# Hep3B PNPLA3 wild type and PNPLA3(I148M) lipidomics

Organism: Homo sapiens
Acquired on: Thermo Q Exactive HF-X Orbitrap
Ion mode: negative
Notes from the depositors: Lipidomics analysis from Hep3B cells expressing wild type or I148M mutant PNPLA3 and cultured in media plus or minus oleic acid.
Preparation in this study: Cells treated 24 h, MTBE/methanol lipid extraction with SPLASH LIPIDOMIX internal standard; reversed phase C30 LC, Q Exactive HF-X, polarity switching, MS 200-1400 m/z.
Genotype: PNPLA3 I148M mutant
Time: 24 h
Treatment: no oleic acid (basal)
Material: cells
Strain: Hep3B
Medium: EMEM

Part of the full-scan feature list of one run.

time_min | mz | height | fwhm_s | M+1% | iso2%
20.94 | 792.860 | 4.5e4 | 13 | - | -
20.96 | 536.884 | 1.9e5 | 15 | - | -
20.96 | 249.029 | 1.2e5 | 6 | - | -
20.96 | 715.613 | 6.9e4 | 21 | - | -
20.96 | 932.865 | 4.1e4 | 8 | - | -
20.97 | 582.880 | 7.8e4 | 21 | - | -
20.97 | 364.880 | 6.6e4 | 21 | - | -
20.97 | 392.956 | 4.2e4 | 21 | - | -
20.97 | 458.867 | 3.9e4 | 13 | - | -
20.97 | 554.933 | 3.7e4 | 17 | - | -
20.97 | 553.502 | 3.4e4 | 13 | - | -
20.97 | 528.931 | 3.4e4 | 16 | - | -
20.99 | 442.894 | 1.1e5 | 21 | - | -
20.99 | 572.924 | 5.7e4 | 19 | - | -
20.99 | 546.926 | 4.7e4 | 20 | - | -
20.99 | 469.913 | 4.3e4 | 22 | - | -
20.99 | 566.901 | 4.1e4 | 21 | - | -
21.02 | 640.911 | 4.2e4 | 19 | - | -
21.02 | 572.853 | 3.8e4 | 12 | - | -
21.03 | 578.869 | 6.5e4 | 19 | - | -
21.05 | 958.881 | 1.0e5 | 5 | 63 | -
21.05 | 513.451 | 9.4e4 | 57 | - | -
21.05 | 719.586 | 7.0e4 | 18 | - | -
21.05 | 724.873 | 4.8e4 | 16 | - | -
21.05 | 696.658 | 4.1e4 | 25 | - | -
21.05 | 839.619 | 4.0e4 | 15 | - | -
21.06 | 735.581 | 1.8e5 | 20 | 48 | 41
21.06 | 762.601 | 1.2e5 | 13 | 46 | -
21.06 | 843.593 | 6.1e4 | 9 | 67 | -
21.06 | 625.577 | 3.5e4 | 14 | - | -
21.08 | 797.602 | 1.9e5 | 10 | 55 | 11
21.08 | 859.588 | 1.5e5 | 11 | 61 | 26
21.08 | 793.629 | 1.2e5 | 11 | 44 | -
21.09 | 646.857 | 5.8e4 | 13 | - | -
21.09 | 751.718 | 4.0e4 | 5 | - | -
21.09 | 742.632 | 3.8e4 | 4 | - | -
21.12 | 933.869 | 9.8e4 | 5 | 51 | -
21.12 | 932.865 | 9.8e4 | 5 | - | -
21.14 | 583.530 | 2.6e5 | 26 | - | -
21.14 | 639.593 | 1.4e5 | 31 | - | -
21.14 | 500.439 | 1.1e5 | 26 | - | -
21.14 | 538.960 | 1.1e5 | 22 | - | -
21.14 | 541.484 | 9.2e4 | 32 | - | -
21.14 | 436.949 | 9.1e4 | 23 | - | -
21.14 | 723.686 | 4.8e4 | 57 | 67 | -
21.14 | 505.940 | 4.3e4 | 19 | - | -
21.15 | 522.914 | 9.2e4 | 7 | - | -
21.15 | 214.403 | 8.7e4 | 10 | - | -
21.15 | 430.069 | 7.8e4 | 26 | - | -
21.15 | 333.938 | 7.3e4 | 5 | - | -
21.15 | 308.916 | 6.7e4 | 14 | - | -
21.15 | 231.985 | 5.3e4 | 11 | - | -
21.15 | 297.059 | 4.3e4 | 56 | - | -
21.15 | 960.894 | 4.2e4 | 6 | - | -
21.15 | 462.880 | 3.5e4 | 3 | - | -
21.17 | 250.108 | 1.1e5 | 6 | - | -
21.17 | 357.011 | 5.9e4 | 12 | - | -
21.17 | 316.959 | 4.1e4 | 6 | - | -
21.17 | 418.959 | 3.7e4 | 19 | - | -
21.17 | 285.207 | 3.5e4 | 31 | - | -
21.18 | 204.970 | 2.4e5 | 11 | - | -
21.18 | 931.797 | 1.9e5 | 4 | 53 | -
21.18 | 247.820 | 1.2e5 | 5 | - | -
21.18 | 359.071 | 8.3e4 | 16 | - | -
21.18 | 330.994 | 4.9e4 | 10 | - | -
21.18 | 506.982 | 4.8e4 | 101 | - | -
21.18 | 439.888 | 4.7e4 | 29 | - | -
21.18 | 371.045 | 3.8e4 | 11 | - | -
21.18 | 373.050 | 3.8e4 | 19 | - | -
21.18 | 215.128 | 3.5e4 | 27 | - | -
21.19 | 214.404 | 9.3e4 | 19 | - | -
21.19 | 371.901 | 6.0e4 | 13 | - | -
21.19 | 407.169 | 5.6e4 | 16 | - | -
21.21 | 267.010 | 1.7e5 | 15 | - | -
21.21 | 362.941 | 9.4e4 | 13 | - | -
21.21 | 336.942 | 5.5e4 | 14 | - | -
21.21 | 472.082 | 3.6e4 | 16 | - | -
21.21 | 225.897 | 3.6e4 | 17 | - | -
21.22 | 404.929 | 7.1e4 | 12 | - | -
21.24 | 429.151 | 6.2e4 | 9 | - | -
21.24 | 356.144 | 4.6e4 | 14 | - | -
21.24 | 318.952 | 4.2e4 | 8 | - | -
21.24 | 207.102 | 3.8e4 | 8 | - | -
21.24 | 280.967 | 3.5e4 | 18 | - | -
21.25 | 249.030 | 1.7e5 | 8 | - | -
21.25 | 879.766 | 1.5e5 | 4 | 42 | -
21.25 | 317.951 | 7.9e4 | 12 | - | -
21.25 | 210.999 | 4.3e4 | 7 | - | -
21.25 | 387.102 | 4.1e4 | 13 | - | -
21.25 | 225.007 | 3.9e4 | 11 | - | -
21.25 | 300.902 | 3.5e4 | 29 | - | -
21.27 | 248.984 | 7.5e4 | 7 | - | -
21.27 | 248.932 | 6.9e4 | 8 | - | -
21.27 | 328.980 | 3.7e4 | 17 | - | -
21.28 | 269.212 | 3.7e4 | 57 | - | -
21.28 | 239.903 | 3.6e4 | 16 | - | -
21.28 | 324.968 | 3.5e4 | 8 | - | -
21.30 | 334.997 | 1.9e5 | 16 | - | -
21.30 | 468.897 | 1.2e5 | 6 | - | -
21.30 | 430.928 | 5.0e4 | 15 | - | -
21.30 | 240.928 | 4.4e4 | 35 | - | -
21.30 | 488.894 | 3.7e4 | 8 | - | -
21.31 | 221.878 | 8.4e4 | 15 | - | -
21.31 | 392.956 | 5.6e4 | 7 | - | -
21.31 | 462.880 | 3.8e4 | 10 | - | -
21.31 | 556.880 | 3.7e4 | 11 | - | -
21.31 | 504.865 | 3.6e4 | 6 | - | -
21.33 | 724.873 | 6.5e4 | 25 | - | -
21.33 | 582.880 | 6.5e4 | 28 | - | -
21.33 | 532.942 | 4.6e4 | 7 | - | -
21.33 | 572.853 | 3.8e4 | 5 | - | -
21.33 | 453.013 | 3.7e4 | 5 | - | -
21.34 | 663.666 | 1.1e5 | 99 | 43 | -
21.34 | 280.898 | 8.1e4 | 8 | - | -
21.34 | 604.872 | 7.0e4 | 10 | - | -
21.34 | 672.860 | 4.8e4 | 22 | - | -
21.34 | 292.956 | 3.7e4 | 16 | - | -
21.34 | 650.868 | 3.5e4 | 11 | - | -
21.34 | 526.855 | 3.5e4 | 5 | - | -
21.36 | 295.951 | 5.6e4 | 12 | - | -
21.36 | 668.626 | 5.0e4 | 28 | - | -
21.36 | 624.868 | 4.9e4 | 10 | - | -
21.36 | 742.923 | 4.1e4 | 24 | - | -
21.36 | 539.505 | 4.1e4 | 51 | - | -
21.37 | 792.861 | 5.0e4 | 14 | - | -
21.37 | 300.096 | 4.4e4 | 30 | - | -
21.39 | 657.474 | 4.3e4 | 5 | - | -
21.39 | 716.617 | 3.7e4 | 25 | - | -
21.39 | 625.577 | 3.4e4 | 5 | - | -
21.40 | 737.581 | 8.6e4 | 26 | 43 | -
21.40 | 640.595 | 7.7e4 | 25 | - | -
21.42 | 556.502 | 1.4e5 | 29 | - | -
21.42 | 843.593 | 7.9e4 | 13 | 52 | -
21.43 | 735.582 | 2.2e5 | 27 | - | -
21.43 | 777.634 | 3.5e4 | 14 | - | -
21.45 | 797.603 | 2.5e5 | 12 | 47 | 18
21.45 | 859.588 | 1.7e5 | 11 | 62 | 23
21.45 | 793.629 | 1.3e5 | 11 | 46 | -
21.45 | 762.601 | 1.2e5 | 25 | 55 | -
21.45 | 227.092 | 4.9e4 | 19 | - | -
21.45 | 840.622 | 3.9e4 | 9 | - | -
21.46 | 719.586 | 7.4e4 | 27 | - | -
21.46 | 769.571 | 4.4e4 | 12 | - | -
21.48 | 584.533 | 1.2e5 | 30 | - | -
21.49 | 736.585 | 1.1e5 | 26 | - | -
21.49 | 839.619 | 4.7e4 | 10 | - | -
21.49 | 594.843 | 3.5e4 | 21 | - | -
21.50 | 214.406 | 5.7e4 | 11 | 33 | -
21.50 | 728.603 | 5.1e4 | 12 | - | -
21.50 | 529.472 | 3.8e4 | 42 | - | -
21.52 | 608.607 | 3.8e4 | 12 | - | -
21.52 | 685.588 | 3.6e4 | 17 | - | -
21.54 | 960.896 | 8.9e4 | 4 | 91 | -
21.54 | 241.996 | 8.0e4 | 5 | - | -
21.54 | 297.162 | 3.9e4 | 60 | - | -
21.54 | 751.717 | 3.6e4 | 21 | - | -
21.54 | 748.764 | 3.5e4 | 8 | - | -
21.55 | 296.893 | 1.0e5 | 18 | - | -
21.55 | 248.975 | 7.5e4 | 13 | - | -
21.55 | 646.857 | 5.6e4 | 25 | - | -
21.57 | 606.947 | 8.3e4 | 19 | - | -
21.57 | 674.934 | 6.3e4 | 15 | - | -
21.57 | 248.936 | 5.8e4 | 11 | - | -
21.57 | 248.993 | 4.8e4 | 11 | - | -
21.57 | 312.888 | 3.5e4 | 26 | - | -
21.58 | 274.977 | 2.2e5 | 27 | - | -
21.58 | 715.613 | 6.7e4 | 26 | - | -
21.58 | 696.658 | 4.2e4 | 27 | - | -
21.58 | 503.936 | 4.0e4 | 21 | - | -
21.58 | 528.931 | 3.5e4 | 19 | - | -
21.59 | 656.885 | 2.2e5 | 25 | - | -
21.59 | 572.924 | 7.1e4 | 25 | - | -
21.59 | 498.916 | 4.1e4 | 12 | - | -
21.61 | 667.625 | 1.1e5 | 24 | - | -
21.61 | 273.980 | 6.1e4 | 14 | - | -
21.61 | 367.960 | 5.8e4 | 15 | - | -
21.62 | 688.957 | 4.8e4 | 19 | - | -
21.62 | 546.927 | 4.4e4 | 26 | - | -
21.62 | 269.131 | 3.5e4 | 11 | - | -
21.64 | 566.901 | 5.3e4 | 24 | - | -
21.64 | 621.475 | 3.8e4 | 17 | - | -
21.65 | 499.435 | 3.0e5 | 57 | - | -
21.65 | 611.562 | 1.7e5 | 26 | 58 | -
21.65 | 410.951 | 8.3e4 | 18 | - | -
21.65 | 695.655 | 8.3e4 | 12 | - | -
21.65 | 578.869 | 6.8e4 | 26 | - | -
21.65 | 364.880 | 6.2e4 | 25 | - | -
21.65 | 469.913 | 5.4e4 | 14 | - | -
21.65 | 597.546 | 4.4e4 | 9 | - | -
21.65 | 352.988 | 4.3e4 | 13 | - | -
21.65 | 512.879 | 4.1e4 | 12 | - | -
21.67 | 521.913 | 2.6e5 | 16 | 23 | -
21.67 | 401.925 | 6.5e4 | 14 | - | -
21.67 | 839.618 | 4.4e4 | 7 | - | -
21.67 | 640.911 | 4.0e4 | 14 | - | -
21.68 | 536.884 | 1.7e5 | 16 | - | -
21.68 | 432.865 | 4.1e4 | 12 | - | -
21.68 | 537.901 | 3.8e4 | 9 | - | -
21.70 | 510.881 | 9.2e4 | 14 | - | -
21.70 | 460.943 | 5.2e4 | 14 | - | -
21.70 | 248.985 | 4.7e4 | 4 | - | -
21.70 | 464.955 | 4.6e4 | 16 | - | -
21.71 | 376.904 | 5.7e4 | 4 | - | -
21.71 | 439.888 | 4.4e4 | 31 | - | -
21.71 | 300.902 | 3.9e4 | 15 | - | -
21.71 | 488.893 | 3.9e4 | 23 | - | -
21.73 | 334.997 | 2.1e5 | 19 | - | -
21.73 | 332.922 | 1.6e5 | 16 | - | -
21.73 | 907.797 | 1.2e5 | 4 | - | -
21.73 | 775.791 | 5.9e4 | 5 | - | -
21.74 | 378.918 | 2.3e5 | 25 | - | -
21.74 | 362.941 | 7.0e4 | 20 | - | -
21.74 | 336.942 | 3.9e4 | 19 | - | -
21.76 | 226.966 | 1.0e5 | 11 | - | -
21.77 | 404.929 | 5.1e4 | 12 | - | -
21.80 | 677.682 | 1.6e5 | 27 | 41 | -
21.80 | 551.541 | 1.4e5 | 46 | - | -
21.80 | 367.906 | 1.2e5 | 32 | - | -
21.80 | 524.513 | 8.1e4 | 28 | - | -
21.80 | 308.916 | 6.8e4 | 27 | - | -
21.80 | 767.750 | 4.8e4 | 11 | - | -
21.80 | 595.568 | 4.3e4 | 12 | - | -
21.80 | 493.463 | 4.0e4 | 28 | - | -
21.80 | 328.980 | 3.7e4 | 16 | - | -
21.82 | 311.169 | 2.3e5 | 254 | - | -
21.82 | 537.525 | 2.2e5 | 17 | - | -
21.82 | 485.000 | 2.2e5 | 15 | 20 | 38
21.82 | 325.184 | 1.7e5 | 252 | 25 | 10
21.82 | 411.384 | 1.4e5 | 198 | - | -
21.82 | 579.572 | 1.2e5 | 19 | - | -
21.82 | 483.442 | 1.2e5 | 17 | - | -
21.82 | 621.619 | 1.1e5 | 13 | - | -
21.82 | 559.440 | 7.3e4 | 33 | - | -
21.82 | 747.760 | 6.4e4 | 19 | - | -
21.82 | 587.471 | 5.4e4 | 15 | 58 | -
21.82 | 734.748 | 5.3e4 | 18 | - | -
21.82 | 203.928 | 5.3e4 | 19 | - | -
21.82 | 859.886 | 3.9e4 | 11 | - | -
21.82 | 472.917 | 3.6e4 | 19 | - | -
21.82 | 396.968 | 3.5e4 | 13 | - | -
21.82 | 776.794 | 3.5e4 | 19 | - | -
21.83 | 374.907 | 1.5e5 | 19 | - | -
21.83 | 656.885 | 1.3e5 | 4 | - | -
21.83 | 691.697 | 1.2e5 | 14 | 58 | -
21.83 | 442.894 | 1.2e5 | 20 | - | -
21.83 | 649.651 | 1.2e5 | 17 | - | -
21.83 | 514.893 | 1.1e5 | 10 | - | -
21.83 | 339.200 | 1.0e5 | 216 | - | -
21.83 | 401.926 | 5.9e4 | 18 | - | -
21.83 | 582.881 | 5.7e4 | 15 | - | -
21.83 | 720.732 | 5.5e4 | 16 | - | -
21.83 | 667.624 | 5.1e4 | 5 | - | -
21.83 | 600.930 | 4.8e4 | 4 | - | -
21.83 | 348.954 | 4.5e4 | 4 | - | -
21.83 | 831.855 | 4.5e4 | 9 | - | -
21.83 | 444.891 | 4.4e4 | 17 | - | -
21.83 | 817.838 | 4.3e4 | 14 | 58 | -
21.83 | 497.458 | 3.8e4 | 12 | - | -
21.83 | 288.938 | 3.7e4 | 12 | - | -
21.84 | 453.431 | 3.1e5 | 223 | 32 | 9
21.84 | 509.494 | 2.7e5 | 204 | 39 | -
21.84 | 425.400 | 2.3e5 | 223 | 31 | -
21.84 | 241.996 | 1.7e5 | 10 | - | -
21.84 | 397.369 | 1.7e5 | 205 | 32 | -
21.84 | 470.972 | 1.4e5 | 32 | - | -
21.84 | 455.411 | 8.7e4 | 150 | 38 | -
21.84 | 440.419 | 8.5e4 | 43 | - | -
21.84 | 221.878 | 8.2e4 | 11 | - | -
21.84 | 761.775 | 7.2e4 | 14 | 65 | -
21.84 | 511.473 | 7.0e4 | 15 | - | -
21.84 | 761.605 | 5.8e4 | 64 | - | -
21.84 | 790.811 | 3.9e4 | 14 | - | -
21.84 | 555.479 | 3.9e4 | 11 | - | -
21.84 | 469.426 | 3.8e4 | 12 | - | -
21.86 | 467.447 | 3.0e5 | 229 | - | -
21.86 | 495.478 | 2.8e5 | 16 | 35 | -
21.86 | 523.510 | 2.0e5 | 46 | - | -
21.86 | 402.985 | 2.0e5 | 27 | - | -
21.86 | 306.919 | 1.8e5 | 34 | - | -
21.86 | 593.588 | 1.4e5 | 14 | 44 | -
21.86 | 705.713 | 1.2e5 | 17 | 65 | -
21.86 | 468.896 | 1.2e5 | 26 | - | -
21.86 | 733.744 | 1.1e5 | 16 | - | -
21.86 | 538.529 | 8.9e4 | 25 | - | -
21.86 | 498.153 | 8.5e4 | 14 | 31 | -
21.86 | 566.560 | 8.2e4 | 16 | - | -
21.86 | 552.544 | 7.5e4 | 15 | - | -
21.86 | 531.408 | 6.3e4 | 18 | 46 | -
21.86 | 567.537 | 4.6e4 | 17 | 46 | -
21.86 | 803.823 | 4.4e4 | 23 | - | -
21.86 | 739.718 | 3.9e4 | 36 | - | -
21.86 | 560.443 | 3.8e4 | 14 | - | -
21.87 | 482.466 | 1.2e5 | 198 | - | -
21.87 | 218.878 | 7.1e4 | 18 | - | -
21.87 | 580.576 | 6.0e4 | 17 | - | -
21.87 | 615.503 | 3.8e4 | 29 | - | -
21.87 | 1124.939 | 3.8e4 | 13 | - | -
21.89 | 226.966 | 5.8e4 | 19 | - | -
21.89 | 608.607 | 5.4e4 | 11 | - | -
21.89 | 636.638 | 4.7e4 | 13 | - | -
21.89 | 748.764 | 3.7e4 | 15 | - | -
21.90 | 719.729 | 9.0e4 | 16 | - | -
21.90 | 242.995 | 5.9e4 | 11 | - | -
21.90 | 789.807 | 5.4e4 | 48 | - | -
21.90 | 539.505 | 5.3e4 | 19 | 52 | -
21.90 | 527.450 | 4.5e4 | 13 | - | -
21.90 | 324.968 | 4.0e4 | 14 | - | -
21.90 | 1013.877 | 3.9e4 | 11 | - | -
21.90 | 242.498 | 3.6e4 | 15 | - | -
21.92 | 280.898 | 8.8e4 | 12 | - | -
21.92 | 333.938 | 7.7e4 | 11 | - | -
21.92 | 315.254 | 4.5e4 | 14 | - | -
21.92 | 248.936 | 4.2e4 | 9 | - | -
21.92 | 368.889 | 4.1e4 | 15 | - | -
21.92 | 460.943 | 4.1e4 | 20 | - | -
21.92 | 312.888 | 4.0e4 | 16 | - | -
21.92 | 643.534 | 3.5e4 | 18 | - | -
21.92 | 575.435 | 3.5e4 | 13 | - | -
21.93 | 249.029 | 7.3e4 | 11 | - | -
21.93 | 469.913 | 5.1e4 | 14 | - | -
21.93 | 528.931 | 3.9e4 | 19 | - | -
21.93 | 526.855 | 3.9e4 | 11 | - | -
21.95 | 214.401 | 5.5e4 | 6 | - | -
21.95 | 248.992 | 4.0e4 | 15 | - | -
21.96 | 407.169 | 4.8e4 | 27 | - | -
21.98 | 274.977 | 2.1e5 | 44 | - | -
21.98 | 286.027 | 1.1e5 | 42 | - | -
21.98 | 410.951 | 7.0e4 | 39 | - | -
21.98 | 250.108 | 6.4e4 | 14 | - | -
21.98 | 273.980 | 5.8e4 | 17 | - | -
21.98 | 247.820 | 5.3e4 | 18 | - | -
21.98 | 274.088 | 3.9e4 | 37 | - | -
21.99 | 504.936 | 2.6e5 | 17 | - | -
21.99 | 204.970 | 1.1e5 | 12 | - | -
21.99 | 364.880 | 5.3e4 | 18 | - | -
21.99 | 299.980 | 4.1e4 | 20 | - | -
22.01 | 430.069 | 5.6e4 | 34 | - | -
22.04 | 248.945 | 1.3e5 | 41 | - | -
22.04 | 352.988 | 3.9e4 | 16 | - | -
22.05 | 248.941 | 4.1e4 | 8 | - | -
22.06 | 695.656 | 8.6e4 | 29 | - | -
22.06 | 711.655 | 3.6e4 | 5 | - | -
22.11 | 546.926 | 4.8e4 | 30 | - | -
22.11 | 557.503 | 3.5e4 | 21 | - | -
22.12 | 572.925 | 6.8e4 | 17 | - | -
22.14 | 285.207 | 4.1e4 | 58 | - | -
22.14 | 770.961 | 3.9e4 | 25 | - | -
22.17 | 777.634 | 6.2e4 | 14 | 64 | -
22.18 | 859.588 | 2.6e5 | 15 | 59 | -
22.18 | 793.629 | 1.8e5 | 15 | 57 | -
22.18 | 715.613 | 8.4e4 | 22 | - | -
22.18 | 811.582 | 5.2e4 | 23 | 57 | -
22.18 | 840.622 | 4.5e4 | 26 | - | -
22.18 | 1096.856 | 4.1e4 | 27 | - | -
22.20 | 843.593 | 1.1e5 | 14 | 77 | 24
22.20 | 815.604 | 8.4e4 | 14 | - | -
22.20 | 742.632 | 3.8e4 | 25 | - | -
22.21 | 659.454 | 3.7e4 | 26 | - | -
22.23 | 569.495 | 4.4e4 | 12 | - | -
22.23 | 242.995 | 3.7e4 | 13 | - | -
22.24 | 210.916 | 5.3e4 | 16 | - | -
22.26 | 280.898 | 6.6e4 | 7 | - | -
22.26 | 775.791 | 5.3e4 | 26 | - | -
22.26 | 528.931 | 4.1e4 | 16 | - | -
22.27 | 348.954 | 6.6e4 | 23 | - | -
22.27 | 484.445 | 3.8e4 | 41 | - | -
22.29 | 248.976 | 5.0e4 | 13 | - | -
22.29 | 751.717 | 4.7e4 | 169 | - | -
22.30 | 214.405 | 6.9e4 | 34 | 28 | -
22.30 | 412.388 | 4.6e4 | 20 | - | -
22.33 | 482.336 | 3.6e4 | 75 | - | -
22.37 | 295.951 | 7.1e4 | 9 | - | -
22.37 | 674.935 | 6.3e4 | 43 | - | -
22.37 | 740.848 | 3.9e4 | 38 | - | -
22.37 | 458.392 | 3.5e4 | 7 | - | -
22.38 | 510.881 | 9.9e4 | 10 | - | -
22.38 | 249.029 | 6.5e4 | 14 | - | -
22.38 | 333.938 | 6.3e4 | 6 | - | -
22.38 | 646.857 | 5.4e4 | 49 | - | -
22.38 | 367.961 | 4.5e4 | 21 | - | -
22.38 | 248.936 | 4.0e4 | 22 | - | -
22.38 | 312.888 | 3.5e4 | 15 | - | -
22.40 | 538.959 | 1.2e5 | 22 | - | -
22.40 | 606.947 | 7.6e4 | 65 | - | -
22.40 | 596.918 | 4.8e4 | 11 | - | -
22.40 | 469.426 | 3.6e4 | 34 | - | -
22.40 | 458.868 | 3.5e4 | 5 | - | -
22.41 | 536.884 | 1.5e5 | 43 | - | -
22.41 | 248.891 | 9.0e4 | 14 | - | -
22.41 | 296.893 | 8.7e4 | 15 | - | -
22.41 | 578.869 | 7.4e4 | 31 | - | -
22.41 | 640.911 | 4.4e4 | 79 | - | -
22.42 | 248.948 | 1.1e5 | 46 | - | -
22.42 | 806.919 | 3.5e4 | 34 | - | -
22.50 | 214.407 | 3.9e4 | 6 | - | -
22.50 | 831.853 | 3.5e4 | 9 | - | -
22.52 | 280.983 | 4.1e4 | 39 | - | -
22.55 | 248.972 | 2.2e5 | 9 | - | -
22.55 | 249.036 | 4.2e4 | 11 | - | -
22.62 | 297.059 | 3.8e4 | 29 | - | -
